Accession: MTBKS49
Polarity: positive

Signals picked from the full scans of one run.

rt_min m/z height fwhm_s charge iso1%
17.81 975.552 1.8e3 3 1 63
17.81 732.563 9.1e2 2 1 51
17.81 140.992 7.6e2 2 - -
17.81 780.556 5.4e2 2 - -
17.81 613.484 4.8e2 4 1 40
17.81 770.522 4.5e2 3 - -
17.81 766.417 3.2e2 2 - -
17.81 767.405 3.1e2 4 - -
17.81 834.498 3.1e2 2 1 50
17.81 597.491 2.9e2 2 1 45
17.81 873.441 2.9e2 3 - -
17.82 100.507 1.1e3 6 - -
17.82 184.982 1.1e3 2 - -
17.82 959.578 9.5e2 3 - -
17.82 291.888 8.2e2 2 - -
17.82 250.862 7.8e2 2 - -
17.82 145.955 7.5e2 3 - -
17.82 111.018 7.5e2 5 - -
17.82 497.249 7.5e2 3 2 65
17.82 293.885 6.8e2 2 - -
17.82 252.858 6.8e2 2 - -
17.82 101.966 6.6e2 3 - -
17.82 186.981 5.9e2 3 - -
17.82 498.250 5.3e2 3 2 55
17.82 659.365 4.6e2 3 1 41
17.82 112.017 3.9e2 5 - -
17.82 142.992 3.8e2 3 - -
17.82 141.986 3.0e2 2 - -
17.82 1040.524 3.0e2 2 1 95
17.82 101.508 2.8e2 5 - -
17.82 133.978 2.7e2 4 - -
17.82 394.737 2.6e2 2 - -
17.82 295.883 2.6e2 2 - -
17.82 372.795 2.6e2 2 - -
17.82 101.011 2.4e2 5 - -
17.83 139.988 6.2e2 4 - -
17.83 138.978 5.5e2 6 - -
17.83 114.964 2.3e2 27 - -
17.83 117.962 4.3e2 7 - -
17.84 115.964 7.6e2 11 - -
17.84 182.963 5.0e2 7 1 17
17.84 154.969 4.3e2 10 - -
17.85 137.966 2.8e2 8 - -
17.85 125.967 2.6e2 7 - -
17.86 140.954 4.7e2 9 - -
17.88 131.932 3.7e2 3 - -
17.88 133.931 3.4e2 3 - -
17.88 174.957 2.4e2 4 - -
17.97 113.959 9.5e2 26 - -
17.99 258.881 2.4e2 7 - -
18.00 186.962 2.5e2 27 - -
18.01 246.862 4.4e2 17 - -
18.05 287.889 3.4e2 18 - -
18.10 158.962 5.0e2 37 - -
18.12 258.875 2.2e2 9 - -
18.79 186.970 2.3e2 13 - -
19.00 186.971 2.2e2 4 - -
